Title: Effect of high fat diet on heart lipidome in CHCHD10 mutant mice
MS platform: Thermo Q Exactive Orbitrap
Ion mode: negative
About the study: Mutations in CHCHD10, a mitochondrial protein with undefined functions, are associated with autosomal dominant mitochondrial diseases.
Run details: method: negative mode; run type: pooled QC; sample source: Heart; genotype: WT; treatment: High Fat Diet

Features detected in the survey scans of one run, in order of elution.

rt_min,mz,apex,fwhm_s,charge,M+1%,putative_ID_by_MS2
18.17,814.5961,1.7e6,9,1,42,
18.17,790.5032,1.7e6,8,1,47,
18.17,1446.0319,1.7e6,8,1,89,C82H147N2O14P2-
18.19,1456.0741,2.5e6,6,1,84,
18.19,894.5858,2.0e6,11,-,-,
18.19,1472.0462,1.6e6,8,1,81,
18.19,846.5472,1.5e6,8,1,38,
18.22,778.5604,1.1e8,11,1,46,
18.22,838.5595,1.8e7,12,1,54,
18.22,768.5313,1.0e6,8,1,51,
18.24,748.5283,1.2e8,11,1,47,C43H75NO7P-
18.24,1482.0890,4.7e6,8,1,93,
18.24,1538.1344,4.0e6,8,1,103,
18.24,760.5284,2.3e6,12,-,-,C44H76NO7P [M-H]-
18.24,1498.0637,1.4e6,6,1,63,
18.24,1512.1181,1.4e6,8,1,82,
18.24,718.5374,1.2e6,11,-,-,
18.24,816.5163,1.1e6,11,1,52,
18.27,1508.1047,4.5e6,9,1,85,
18.27,863.5649,3.6e6,13,1,46,PI 36:1; C45H85O13P [M-H]-
18.27,794.5451,2.4e6,11,1,65,
18.27,872.5622,2.3e6,9,1,49,
18.27,592.5286,2.3e6,8,1,36,
18.27,821.5661,1.4e6,11,1,58,
18.29,804.5760,3.1e8,12,1,48,
18.29,1564.1519,8.6e6,9,1,89,
18.29,1279.0676,2.9e6,7,1,69,
18.29,1535.1800,2.8e6,7,1,81,
18.29,565.5092,1.7e6,9,1,38,
18.29,643.5258,1.1e6,9,1,39,
18.32,575.5381,4.9e7,10,1,37,
18.32,775.5971,4.7e7,10,1,48,SM 36:1;O2; C41H83N2O6P [M+HCOO]-
18.32,744.5528,3.7e6,10,1,40,
18.32,529.5316,1.4e6,10,1,41,
18.34,774.5443,1.4e7,12,1,42,
18.34,574.5320,3.1e6,12,-,-,
18.34,1585.1969,1.9e6,9,1,111,
18.34,1558.1198,1.8e6,9,1,119,
18.34,1588.1476,1.3e6,7,1,88,
18.34,715.5721,1.0e6,12,1,62,
18.39,854.5916,5.3e8,10,1,53,PC 38:4; C46H84NO8P [M+HCOO]-
18.39,844.5632,4.2e6,12,1,54,
18.39,871.5813,1.8e6,13,-,-,
18.39,213.6506,1.3e6,10,-,-,
18.42,922.5793,3.3e6,12,1,57,C48H86NNaO12P-
18.42,794.5740,3.0e6,10,1,65,
18.44,880.6067,6.4e7,10,1,54,
18.47,1321.0782,1.2e6,9,1,86,
18.47,728.5237,1.0e6,10,1,52,PE 35:2; C40H76NO8P [M-H]-
18.49,801.6123,9.2e6,9,1,44,SM 38:2;O2; C43H85N2O6P [M+HCOO]-
18.49,766.5394,7.3e6,12,1,43,
18.49,889.5810,4.4e6,9,1,56,PI 38:2; C47H87O13P [M-H]-
18.49,816.5546,4.2e6,12,1,53,PE 42:7; C47H80NO8P [M-H]-
18.49,1550.1142,2.9e6,9,1,113,
18.49,902.5916,1.3e6,7,1,71,
18.52,698.5129,1.1e7,10,1,42,C39H74NO7P [M-H]-
18.52,760.5289,7.9e6,12,1,55,C44H76NO7P [M-H]-
18.52,751.5480,3.0e6,12,1,28,
18.54,790.5394,9.0e8,12,1,51,
18.54,1582.0840,3.8e7,9,1,104,
18.54,858.5260,4.5e6,12,1,58,
18.54,791.1291,1.2e6,15,3,225,
18.54,1490.0581,1.1e6,7,1,96,
18.56,818.5640,1.1e6,10,-,-,
18.59,788.5452,1.8e7,14,1,46,
18.62,1576.1310,1.9e7,9,1,100,
18.62,724.5291,7.6e6,11,1,38,C41H76NO7P [M-H]-
18.64,775.5492,1.1e7,18,1,51,PG 36:1; C42H81O10P [M-H]-
18.64,862.5960,6.1e6,12,1,65,
18.67,830.5919,4.6e8,11,1,51,PC 36:2; C44H84NO8P [M+HCOO]-
18.67,838.5962,5.1e6,12,1,52,
18.67,770.5691,4.5e6,11,1,49,
18.69,820.5629,4.0e6,12,1,58,
18.69,207.6503,1.1e6,12,-,-,
18.71,898.5795,4.2e6,12,1,58,C46H86NNaO12P-
18.71,847.5814,2.4e6,14,1,47,
18.74,1534.1183,2.6e6,8,1,85,
18.74,892.6081,2.4e6,11,1,45,
18.77,748.5287,4.9e7,11,1,50,C43H75NO7P-
18.79,690.5081,1.7e6,9,1,39,
18.82,774.5441,1.4e7,9,-,-,
18.82,1261.8152,1.2e6,9,1,85,
18.85,716.5236,1.8e7,9,1,42,
18.85,906.6230,5.3e6,8,1,51,PC 42:6; C50H88NO8P [M+HCOO]-
18.85,801.5650,3.7e6,9,1,60,
18.85,1552.1310,3.4e6,12,1,100,
18.85,1251.7943,1.7e6,9,1,64,
18.85,1516.0741,1.2e6,8,1,79,
18.87,1484.0689,1.3e6,8,1,80,
18.90,1235.7989,4.7e6,11,1,67,
18.90,766.4818,3.0e6,14,-,-,
18.90,864.6118,2.8e6,12,-,-,
18.90,840.6105,2.8e6,15,1,58,
18.90,1559.0856,2.7e6,14,-,-,
18.94,766.5392,8.8e8,12,1,49,
18.94,1534.0840,5.0e7,8,1,101,
18.95,880.6068,8.7e7,11,1,56,
18.95,1560.0967,6.4e6,8,1,80,
18.95,834.5271,6.3e6,17,1,44,
18.95,1558.0830,3.0e6,12,-,-,
18.95,736.5297,2.4e6,12,1,44,
18.95,865.6166,1.6e6,20,1,46,
18.95,777.6098,1.4e6,12,1,63,
18.95,829.5334,1.3e6,15,-,-,
18.95,820.5848,1.1e6,6,1,56,
18.95,765.9791,1.1e6,11,1,55,
18.98,792.5538,4.7e7,12,1,52,PE 40:5; C45H80NO8P [M-H]-
19.00,1578.1455,4.2e6,11,1,99,
19.02,856.6070,5.4e7,13,1,53,PC 38:3; C46H86NO8P [M+HCOO]-
19.02,762.5689,1.7e6,11,1,45,
19.07,788.5804,7.6e6,9,1,40,
19.07,838.5963,6.7e6,9,1,55,
19.07,818.5925,5.7e6,12,1,46,
19.07,924.5948,1.1e6,10,1,53,
19.10,789.6133,6.6e6,9,1,45,SM 37:1;O2; C42H85N2O6P [M+HCOO]-
19.10,1233.7342,4.3e6,14,1,74,
19.10,868.6065,3.4e6,9,1,57,PC 39:4; C47H86NO8P [M+HCOO]-
19.12,1510.0840,2.6e6,11,1,88,
19.15,1486.0834,3.7e6,8,1,87,
19.15,810.5267,2.6e6,11,1,51,
19.15,1280.0515,1.0e6,8,1,94,
19.18,742.5396,2.0e8,11,1,45,
19.18,800.5594,7.9e6,11,1,61,C47H80NO7P [M-H]-
19.18,1542.0891,2.2e6,15,1,95,
19.18,572.4818,1.7e6,11,1,37,
19.20,582.5101,3.9e7,9,1,38,C35H68NO5-
19.20,1518.0893,1.1e7,9,1,89,
19.20,599.5005,6.0e6,12,1,38,
19.20,780.5535,3.0e6,14,1,56,
19.20,1312.0544,1.9e6,8,1,92,
19.20,536.5035,1.1e6,11,1,36,
19.23,774.5442,4.9e8,11,1,51,
19.23,750.5443,4.0e7,11,1,45,
19.23,1550.0942,1.8e7,8,1,91,
19.23,1526.0946,3.2e6,8,1,93,
19.23,804.5530,3.0e6,9,1,53,
19.23,764.5830,2.4e6,11,1,48,
19.23,815.6295,1.5e6,11,1,45,SM 39:2;O2; C44H87N2O6P [M+HCOO]-
19.23,1494.0878,1.1e6,8,1,60,
19.25,790.5945,5.1e6,12,1,44,
19.25,842.5317,4.6e6,14,1,57,
19.25,774.4852,2.6e6,11,1,50,
19.33,840.6125,2.5e6,11,1,46,C46H86NO7P [M+HCOO]-
19.33,866.6288,1.1e6,8,1,64,
19.35,882.6228,6.4e7,11,1,55,
19.35,608.5260,1.4e7,11,1,40,C37H70NO5-
19.35,625.5160,3.7e6,9,1,35,
19.35,844.6072,3.3e6,11,1,49,PC 37:2; C45H86NO8P [M+HCOO]-
19.35,1209.7345,1.8e6,9,1,66,
19.35,814.5956,1.6e6,9,1,41,
19.35,1159.7191,1.4e6,10,1,72,
19.35,950.6084,1.1e6,8,1,59,
19.38,1568.1040,2.5e6,10,1,110,
19.38,818.5692,2.0e6,10,1,53,PE 42:6; C47H82NO8P [M-H]-
19.38,906.6237,1.7e6,10,1,62,
19.43,792.5549,2.8e8,11,1,50,
19.43,1586.1148,6.6e6,7,1,97,
19.43,860.5427,4.5e6,11,1,58,C46H80NNaO10P-
19.43,1560.1008,1.1e6,11,1,97,
19.48,768.5545,2.4e7,12,1,47,
19.48,1249.8145,1.7e6,10,1,70,
19.55,1544.1041,1.5e6,9,1,90,
19.55,674.5127,1.3e6,9,1,41,
19.55,1207.7158,1.2e6,9,1,63,
19.55,816.6114,9.8e5,10,1,52,C44H86NO7P [M+HCOO]-
19.57,1185.7346,7.6e7,10,1,70,
19.57,780.5539,3.7e6,9,1,58,
19.57,818.5320,2.5e6,9,1,45,C44H78NNaO9P-
19.60,750.5443,1.9e8,10,1,48,C43H77NO7P-
19.60,806.5919,3.8e7,11,1,51,
19.60,700.5287,1.1e7,10,1,40,C39H76NO7P [M-H]-
19.60,1502.0943,2.7e6,7,1,120,
19.60,1528.1097,2.2e6,8,1,81,
19.60,1512.1353,1.4e6,8,1,91,
19.60,962.6785,1.2e6,10,1,61,C51H96NO15-
19.62,776.5597,5.9e7,12,1,48,C45H79NO7P-
19.65,1538.1517,4.9e6,11,1,106,
19.65,1564.1668,2.3e6,10,1,106,
19.65,1594.1977,1.2e6,8,1,95,
19.70,832.6075,2.7e8,12,1,50,
19.70,900.5952,3.6e6,13,1,49,
19.70,822.5791,3.0e6,12,1,56,
19.70,772.5850,2.1e6,12,1,68,C43H84NO8P [M-H]-
19.70,1365.9753,9.9e5,641,1,34,
19.72,1591.2368,3.0e6,9,1,92,
19.72,849.5967,2.0e6,15,1,60,
19.72,743.6032,1.6e6,9,1,43,
19.72,908.6395,1.1e6,10,1,54,PC 42:5; C50H90NO8P [M+HCOO]-
19.74,803.6286,6.8e7,10,1,50,SM 38:1;O2; C43H87N2O6P [M+HCOO]-
19.74,584.5261,1.2e6,9,1,48,
19.74,702.5403,1.2e6,21,1,40,C39H78NO7P [M-H]-
19.74,842.5904,1.0e6,18,1,72,PS 40:2; C46H86NO10P [M-H]-
19.77,1235.7487,1.2e6,24,1,78,
19.77,871.6149,1.2e6,12,1,50,
19.80,855.6593,1.2e7,12,1,54,SM 42:3;O2; C47H91N2O6P [M+HCOO]-
19.80,1582.1778,1.0e6,9,1,112,
19.82,794.5704,5.3e7,11,1,50,PE 40:4; C45H82NO8P [M-H]-
19.82,858.6227,4.4e7,12,1,51,PC 38:2; C46H88NO8P [M+HCOO]-
19.82,1211.7503,4.2e6,12,1,71,
19.82,818.5702,2.9e6,11,1,47,PE 42:6; C47H82NO8P [M-H]-
19.82,926.6102,1.0e6,13,1,53,C48H90NNaO12P-
19.85,778.5753,1.1e7,10,1,49,C45H82NO7P [M-H]-
19.85,788.5605,2.4e6,10,1,47,
19.85,769.5584,2.0e6,12,-,-,
19.85,862.5580,1.1e6,14,1,50,C46H82NNaO10P-
19.85,754.5666,1.0e6,12,1,20,
19.87,726.5444,4.9e7,10,1,46,C41H78NO7P [M-H]-
19.87,829.6443,1.6e7,10,1,51,SM 40:2;O2; C45H89N2O6P [M+HCOO]-
19.87,794.5348,1.4e6,9,1,53,
19.87,764.5595,1.2e6,13,1,47,C44H80NO7P [M-H]-
19.90,581.5262,4.3e7,9,1,39,
19.90,596.5259,2.7e6,9,1,42,C36H70NO5-
19.90,695.5036,1.2e6,12,1,51,
19.92,598.5162,1.1e7,10,1,38,
19.92,571.4974,2.5e6,10,1,38,
19.92,649.5138,1.7e6,12,1,35,
19.95,1263.8309,2.2e6,9,1,73,
19.97,802.5760,2.1e6,10,1,55,
20.05,776.5600,4.7e7,9,1,50,C45H80NO7P [M-H]-
20.05,844.5472,2.1e6,9,1,53,C46H80NNaO9P-
20.05,729.5638,1.4e6,11,1,21,
20.07,718.5396,4.4e6,9,1,41,PE 34:0; C39H78NO8P [M-H]-
20.13,744.5554,4.7e7,11,1,46,
20.15,812.5429,2.2e6,11,1,50,
20.17,875.6862,3.3e6,9,1,50,
20.17,764.5601,1.4e6,9,1,50,
20.20,846.6235,3.4e6,13,1,53,PC 37:1; C45H88NO8P [M+HCOO]-
20.23,805.6437,1.5e6,10,1,52,
20.25,770.5709,7.9e6,13,1,48,PE 38:2; C43H82NO8P [M-H]-
20.25,884.6388,1.2e6,13,-,-,
20.27,849.6700,1.4e6,10,1,49,C46H94N2O9P-
20.27,800.6260,1.1e6,10,1,52,C44H85NO8 [M+HCOO]-
20.30,1187.7505,2.2e7,20,1,67,
20.30,1209.7325,1.4e6,11,1,66,
20.30,885.6366,1.2e6,12,1,48,C46H91N2NaO10P-
20.32,817.6444,1.7e7,9,1,52,SM 39:1;O2; C44H89N2O6P [M+HCOO]-
20.32,828.5914,5.8e6,9,1,54,
20.32,311.1686,9.9e5,17,1,16,
20.39,802.5756,7.0e7,10,1,53,C47H81NO7P-
20.43,778.5758,5.2e7,9,1,49,C45H81NO7P-
20.43,1213.7661,7.3e6,20,1,77,
20.43,843.6597,5.5e6,10,1,58,SM 41:2;O2; C46H91N2O6P [M+HCOO]-
20.43,870.5631,3.0e6,12,1,51,C48H82NNaO9P-
20.43,846.5630,2.2e6,12,1,51,C46H82NNaO9P-
20.43,792.6126,2.1e6,10,1,50,
20.43,1582.1559,1.0e6,8,1,106,
20.52,610.5415,5.0e7,10,1,41,C37H72NO5-
20.52,627.5316,2.5e7,11,1,41,
20.52,724.5190,1.4e6,11,1,53,
20.52,564.5345,1.1e6,10,1,40,Cer 36:1;O2; C36H71NO3 [M-H]-
20.52,678.5291,1.1e6,10,1,47,C38H73NNaO7-
20.54,600.5131,1.1e7,9,1,39,
20.60,780.5888,9.0e6,14,1,48,
20.62,626.5286,4.4e6,8,-,-,
20.64,636.5572,2.2e7,10,1,42,C39H74NO5-
20.64,653.5475,1.1e7,8,1,45,
20.66,990.7100,1.3e6,10,1,60,
20.71,860.6387,1.0e7,11,1,50,PC 38:1; C46H90NO8P [M+HCOO]-
20.71,702.5444,4.4e6,10,1,42,C39H78NO7P [M-H]-
20.73,857.6752,6.5e7,10,1,53,SM 42:2;O2; C47H93N2O6P [M+HCOO]-
20.73,778.5757,3.5e7,10,1,50,C45H82NO7P [M-H]-
20.73,728.5601,1.1e7,11,1,49,C41H79NO7P-
20.73,834.6233,5.7e6,10,1,53,
20.73,805.5949,4.5e6,15,-,-,
20.73,925.6630,3.0e6,10,1,64,C49H95N2NaO10P-
20.73,1189.7663,2.9e6,32,-,-,
20.73,874.6648,2.3e6,11,1,53,
20.73,846.5634,1.5e6,11,1,58,C46H82NNaO9P-
20.73,847.6453,1.4e6,10,-,-,
20.84,831.6601,1.0e8,10,1,52,
20.84,899.6472,5.0e6,12,1,54,
20.84,848.6494,3.9e6,13,1,52,
20.84,821.6316,2.2e6,12,1,46,
20.84,771.6331,2.1e6,8,1,44,
20.84,844.6074,1.2e6,13,1,41,PS 40:1; C46H88NO10P [M-H]-
20.90,730.5731,1.6e6,21,1,48,C41H82NO7P [M-H]-
20.90,1215.7819,1.4e6,21,1,72,
20.91,781.5945,2.6e6,11,1,26,
20.93,754.5757,8.5e6,10,1,46,C43H82NO7P [M-H]-
20.95,790.5394,1.7e6,5,1,48,
20.95,832.6101,1.1e6,17,1,50,
20.95,612.5575,1.1e6,9,1,43,
20.98,1190.7699,1.8e6,31,1,41,
21.07,624.5573,5.9e6,8,1,41,C38H74NO5-
21.07,641.5476,3.3e6,8,1,41,
21.07,614.5285,1.2e6,8,1,40,
21.08,772.5865,4.8e6,9,1,48,PE 38:1; C43H84NO8P [M-H]-
21.08,804.5919,3.9e6,9,1,51,
21.08,756.5878,1.5e6,18,1,49,C43H84NO7P [M-H]-
21.10,746.5711,2.1e6,8,1,43,
21.14,677.5452,1.2e6,9,1,38,C38H74N2NaO6-
21.15,609.5577,2.6e7,9,1,42,C37H73N2O4-
21.15,626.5476,1.2e7,9,1,39,
21.15,599.5293,3.2e6,9,1,40,
21.15,723.5354,1.4e6,9,1,50,
21.15,860.6936,1.2e6,10,1,30,
21.17,650.5731,3.0e6,9,1,47,C40H76NO5-
21.17,667.5634,1.8e6,10,-,-,
21.17,854.6731,1.1e6,9,1,55,
21.23,833.6750,1.9e6,10,1,48,
21.29,828.6580,2.9e6,9,1,56,
21.30,913.6635,2.4e6,9,1,52,
21.30,862.6655,2.1e6,9,1,51,
21.30,845.6763,2.2e7,9,1,53,
21.34,835.6481,1.1e6,10,1,54,
21.36,830.6083,1.0e6,8,1,56,
21.38,806.6077,5.3e6,8,1,55,
21.39,311.1687,1.1e6,17,1,18,C17H27O3S-
21.53,628.5444,1.1e7,9,1,41,
21.53,808.6224,1.4e6,8,1,61,
21.55,638.5730,5.3e7,8,1,44,
21.55,655.5630,2.4e7,10,1,43,
21.55,680.5754,2.0e6,10,-,-,
21.55,706.5602,1.0e6,10,1,45,
21.56,707.5940,4.6e6,10,1,46,
21.56,752.5502,1.4e6,8,1,56,
21.56,592.5654,1.2e6,9,1,39,
21.57,690.6040,1.1e7,9,1,46,C43H80NO5-
21.61,756.5912,2.6e6,10,1,48,
21.62,681.5786,8.6e6,10,1,44,
21.62,730.5758,2.1e6,7,1,45,C41H81NO7P-
21.64,664.5885,2.0e7,9,1,45,C41H78NO5-
21.64,654.5599,3.3e6,9,-,-,
21.70,876.6807,3.6e6,11,-,-,
21.70,927.6788,3.5e6,11,-,-,C49H97N2NaO10P-
21.70,849.6627,1.7e6,11,1,48,
21.71,859.6912,4.0e7,10,1,55,SM 42:1;O2; C47H95N2O6P [M+HCOO]-
21.73,928.6820,1.8e6,11,1,33,
21.74,877.6840,1.8e6,11,1,31,
21.75,758.6074,1.0e6,9,1,45,
21.83,710.6312,1.2e6,8,1,49,C43H84NO6-
21.83,727.6212,9.8e5,7,1,46,
21.91,684.6153,1.1e6,11,1,47,C41H82NO6-
21.94,642.5603,2.1e6,8,1,45,
21.95,652.5891,1.0e7,7,1,44,
21.95,669.5792,5.7e6,8,1,43,
22.01,678.6044,7.9e6,8,1,47,C42H80NO5-
22.01,695.5946,4.2e6,9,1,46,
22.01,856.6890,2.0e6,7,1,51,
22.01,668.5761,1.6e6,10,-,-,
22.02,873.7082,1.0e6,9,1,49,
22.03,637.5894,6.2e6,6,1,38,C39H77N2O4-
22.03,654.5789,2.9e6,8,1,40,
22.10,1009.7486,3.0e6,8,1,62,C58H106O11P-
22.13,325.1842,1.1e6,48,1,18,
22.17,1035.7640,1.1e6,10,1,76,
22.18,709.6099,1.9e7,7,1,48,
22.18,682.5913,9.3e6,6,-,-,
22.21,692.6196,2.4e7,11,1,48,C43H82NO5-
22.24,656.5758,8.4e6,8,1,47,C40H79ClNO3-
22.26,666.6044,5.2e7,8,1,46,C41H80NO5-
22.26,683.5942,2.1e7,9,1,44,
22.26,780.5816,9.7e5,8,1,65,
22.27,620.5960,1.1e6,8,1,49,
22.29,1543.9634,3.8e6,9,1,93,
22.40,1469.9473,1.7e6,9,1,87,
22.41,1445.9487,8.3e6,9,1,90,
22.44,1518.9477,1.8e6,8,1,111,
22.47,1517.9441,1.9e6,8,-,-,
22.48,1495.9630,5.5e7,9,1,94,
22.50,712.6460,1.0e6,8,1,53,C43H86NO6-
22.53,680.6194,2.1e7,7,1,47,C42H82NO5-
22.53,1521.9770,4.7e6,6,1,88,
22.53,697.6096,2.4e6,5,1,45,
22.53,1546.9811,1.5e6,8,1,63,
22.54,1471.9622,1.9e7,6,1,94,
22.54,1395.9315,2.7e6,6,1,89,
22.56,1421.9484,1.0e7,8,1,88,
22.58,1469.9454,1.7e6,16,1,94,
22.60,1447.8136,1.4e6,10,1,80,
22.62,724.4820,3.6e6,7,-,-,
22.63,1447.9633,3.2e8,10,1,91,
22.65,723.4786,8.6e6,7,2,91,
22.65,1105.1901,1.8e6,7,2,124,
22.65,724.9834,1.5e6,7,-,-,
22.70,831.4582,1.2e6,10,-,-,
22.70,736.4864,9.8e5,8,2,75,
22.72,1473.9776,3.7e7,10,1,95,
22.72,1498.9807,1.4e7,10,-,-,
22.73,1436.9665,1.0e6,9,1,48,
22.77,694.6350,2.2e7,7,1,49,
22.77,1499.9879,1.1e7,11,1,65,
22.77,1523.9929,4.1e6,9,1,94,
22.77,711.6253,1.2e6,7,1,51,
22.77,1435.9653,1.1e6,9,-,-,
22.78,1397.9476,1.2e6,7,1,91,
22.82,1423.9638,5.9e6,11,1,80,
22.83,1449.9784,1.4e8,10,-,-,
22.83,1451.9852,5.5e7,9,-,-,
22.83,724.4861,2.1e6,8,-,-,
22.86,724.9880,1.8e6,8,2,47,
22.87,1450.9818,1.2e8,9,-,-,
22.87,1475.9930,5.7e7,10,1,90,
22.87,692.0008,9.7e5,314,-,-,
22.92,1502.0055,7.0e6,11,1,72,
22.92,692.9968,1.9e6,317,-,-,
22.92,1527.0125,1.8e6,11,-,-,
22.96,1463.9944,1.4e6,10,1,93,
22.96,1528.0186,1.2e6,17,1,43,
23.03,693.9976,9.9e5,311,-,-,
